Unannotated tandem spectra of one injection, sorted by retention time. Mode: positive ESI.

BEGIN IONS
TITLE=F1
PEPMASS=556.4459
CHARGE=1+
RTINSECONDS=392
57.0711 32
71.0869 22
87.0453 39
89.0609 999
107.0713 45
133.0869 496
177.1126 102
371.2296 487
556.4448 192
END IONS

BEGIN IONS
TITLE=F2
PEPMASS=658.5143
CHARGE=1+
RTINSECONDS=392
87.0453 99
89.0609 999
89.9483 34
92.0308 37
107.0714 40
112.0259 34
133.0868 474
177.1137 123
438.9392 33
459.2837 351
658.5158 234
END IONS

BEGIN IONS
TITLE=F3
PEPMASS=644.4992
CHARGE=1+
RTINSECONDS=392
53.0793 31
57.0711 26
73.0659 30
87.0453 53
89.0609 999
90.9777 36
107.0709 36
133.0868 484
177.1132 118
371.2287 35
459.2816 297
596.4240 32
644.4976 335
END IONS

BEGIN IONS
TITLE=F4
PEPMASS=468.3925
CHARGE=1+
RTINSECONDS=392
89.0609 999
91.9637 21
107.0714 43
133.0869 430
177.1131 116
195.1243 24
239.1505 34
283.1768 670
451.3676 72
468.3929 56
END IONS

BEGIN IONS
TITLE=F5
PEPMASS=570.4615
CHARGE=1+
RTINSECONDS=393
87.0455 44
89.0611 999
107.0719 25
133.0872 472
177.1137 120
221.1404 20
283.1776 21
371.2308 464
553.4354 20
570.4621 175
END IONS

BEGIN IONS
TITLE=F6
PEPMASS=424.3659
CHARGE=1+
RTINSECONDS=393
89.0611 999
107.0715 48
133.0874 459
177.1137 61
195.1249 65
208.8758 42
210.9887 42
239.1506 771
407.3409 104
END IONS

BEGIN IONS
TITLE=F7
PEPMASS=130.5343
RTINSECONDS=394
72.9384 28
77.9997 28
84.0456 24
87.0052 999
96.0105 193
113.9647 250
END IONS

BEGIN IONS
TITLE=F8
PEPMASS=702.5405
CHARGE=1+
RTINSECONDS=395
57.9090 30
73.0662 40
87.0453 118
89.0609 999
107.0713 68
131.0708 38
133.0869 466
177.1130 184
222.8251 33
503.3092 417
702.5375 385
END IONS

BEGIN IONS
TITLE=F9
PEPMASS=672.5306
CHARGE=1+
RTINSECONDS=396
73.0660 47
87.0453 142
89.0609 999
111.0828 36
133.0868 546
177.1132 106
293.3471 33
459.2826 385
672.5286 321
END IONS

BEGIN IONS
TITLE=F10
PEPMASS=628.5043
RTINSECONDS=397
73.0480 56
87.0452 50
89.0609 999
91.0585 232
133.0867 511
167.0570 39
177.1131 120
223.0655 81
225.0444 96
285.0095 93
299.0621 108
303.0215 33
355.0721 128
359.0312 48
371.1038 96
415.2037 32
415.2562 353
628.5044 245
END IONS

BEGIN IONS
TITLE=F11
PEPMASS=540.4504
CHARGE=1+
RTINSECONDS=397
71.0867 30
87.0451 44
89.0609 999
103.0401 31
107.0714 43
133.0869 540
177.1132 120
327.2032 604
341.1827 25
523.4235 23
540.4534 141
END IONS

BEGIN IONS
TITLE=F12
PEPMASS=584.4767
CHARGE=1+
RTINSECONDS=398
54.0619 26
87.0452 62
89.0609 999
133.0867 485
177.1138 74
204.1924 30
327.2019 31
371.2299 454
388.6856 33
397.0742 29
584.4785 189
END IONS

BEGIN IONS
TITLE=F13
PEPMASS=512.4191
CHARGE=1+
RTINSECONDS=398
57.0710 24
87.0451 34
89.0609 999
90.9779 23
107.0711 46
133.0868 477
177.1132 118
283.1762 39
327.2031 494
495.3929 54
512.4199 134
END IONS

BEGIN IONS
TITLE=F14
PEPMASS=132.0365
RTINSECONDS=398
57.9360 30
62.9303 25
78.9998 30
86.0975 28
88.0054 849
89.0031 654
97.0106 999
98.0083 748
100.0153 61
106.0158 98
107.0134 78
111.0209 29
115.9651 297
116.9732 99
117.9605 193
118.9683 74
121.9673 23
END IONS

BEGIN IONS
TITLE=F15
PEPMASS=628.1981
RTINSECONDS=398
73.0481 254
87.0447 67
89.0609 993
91.0586 999
133.0870 430
167.0562 161
177.1125 116
189.7874 67
223.0653 290
225.0430 276
283.0307 72
285.0115 492
299.0630 443
355.0722 481
359.0292 134
371.1033 491
415.2547 320
445.1213 94
END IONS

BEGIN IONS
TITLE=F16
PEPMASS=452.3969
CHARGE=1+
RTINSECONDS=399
57.0710 32
71.0868 22
73.9709 23
87.0451 31
89.0609 999
90.9777 71
121.0875 26
133.0868 454
151.0975 47
177.1131 68
195.1256 35
197.1923 28
239.1503 843
322.1247 24
435.3748 60
452.3957 44
END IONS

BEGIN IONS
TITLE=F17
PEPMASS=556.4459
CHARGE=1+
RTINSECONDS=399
71.0867 23
87.0450 57
89.0609 999
90.9778 27
107.0710 33
133.0868 469
177.1133 117
327.2025 21
371.2296 539
539.4193 29
556.4456 205
END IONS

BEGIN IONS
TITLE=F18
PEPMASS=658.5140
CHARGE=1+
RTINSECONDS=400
79.9230 29
87.0453 73
89.0609 999
133.0869 478
177.1136 92
191.0294 37
459.2845 292
658.5166 251
END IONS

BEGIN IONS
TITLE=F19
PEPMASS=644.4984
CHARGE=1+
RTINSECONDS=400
57.0708 27
58.0563 26
87.0452 82
89.0609 999
90.9777 38
91.9693 53
107.0715 38
116.8665 25
133.0868 417
142.1155 29
177.1131 130
226.9542 39
341.2563 30
459.2817 380
487.9417 30
644.4995 255
END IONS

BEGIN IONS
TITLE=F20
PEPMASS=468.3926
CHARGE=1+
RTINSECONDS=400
57.0712 26
71.0866 24
87.0451 36
89.0608 999
91.9707 25
107.0712 35
133.0868 449
177.1132 122
195.1236 35
239.1506 52
283.1767 613
451.3656 70
468.3951 82
END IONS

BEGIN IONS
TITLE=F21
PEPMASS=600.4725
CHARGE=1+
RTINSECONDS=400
51.0158 31
89.0608 999
111.0328 37
133.0870 393
177.1133 111
339.9438 39
388.7535 48
415.2539 293
422.2056 41
600.4699 140
END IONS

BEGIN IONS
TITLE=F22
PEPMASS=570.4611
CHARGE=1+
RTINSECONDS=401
71.0865 29
87.0450 52
89.0609 999
107.0710 25
133.0868 457
177.1130 105
221.1394 40
327.2042 22
371.2294 429
553.4368 20
570.4640 165
END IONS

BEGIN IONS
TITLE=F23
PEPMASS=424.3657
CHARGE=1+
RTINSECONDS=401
57.0711 34
71.0866 39
87.0451 20
89.0608 999
107.0713 62
133.0868 456
151.0976 45
177.1135 75
195.1238 63
239.1501 705
407.3390 87
END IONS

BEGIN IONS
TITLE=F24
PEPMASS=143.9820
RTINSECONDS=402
55.0555 73
57.9361 22
58.9439 43
59.0616 31
60.0455 44
61.9292 23
70.0664 31
72.0821 269
75.9464 29
81.0710 48
98.0610 35
98.0975 999
101.0611 20
102.9573 26
116.1080 40
116.9729 290
117.9806 84
120.9660 106
END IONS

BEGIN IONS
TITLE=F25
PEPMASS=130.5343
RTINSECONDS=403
72.9383 22
77.9997 35
87.0052 999
96.0104 211
113.9647 245
END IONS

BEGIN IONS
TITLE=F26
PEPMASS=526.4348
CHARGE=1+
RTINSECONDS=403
57.0711 22
87.0451 46
89.0609 999
107.0712 29
133.0868 483
177.1135 115
283.1771 21
327.2032 579
509.4072 30
526.4357 131
END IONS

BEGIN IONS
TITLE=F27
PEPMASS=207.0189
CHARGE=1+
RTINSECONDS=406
73.0659 39
88.0492 36
115.9647 999
116.9725 70
133.9751 520
142.9754 43
165.9916 55
184.0025 218
185.0009 39
END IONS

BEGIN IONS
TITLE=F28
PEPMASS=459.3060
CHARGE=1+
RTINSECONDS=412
57.0712 356
91.0555 35
95.0503 97
147.1178 45
159.0218 23
235.0535 999
291.1165 748
347.1795 971
403.2425 478
459.3030 191
END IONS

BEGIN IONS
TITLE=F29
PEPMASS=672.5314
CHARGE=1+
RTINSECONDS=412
87.0454 80
89.0611 999
133.0868 332
177.1143 101
182.1167 66
399.9872 61
459.2838 311
672.5272 258
END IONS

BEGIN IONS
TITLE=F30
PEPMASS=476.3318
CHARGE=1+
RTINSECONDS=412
57.0711 252
95.0504 40
235.0532 689
291.1161 654
347.1790 999
403.2417 348
459.3049 542
459.3695 27
END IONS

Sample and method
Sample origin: Solanum tuberosum
Acquired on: Orbitrap
Extract: methanol with 1% acetic acid
Material: tuber skin (periderm)
Tags: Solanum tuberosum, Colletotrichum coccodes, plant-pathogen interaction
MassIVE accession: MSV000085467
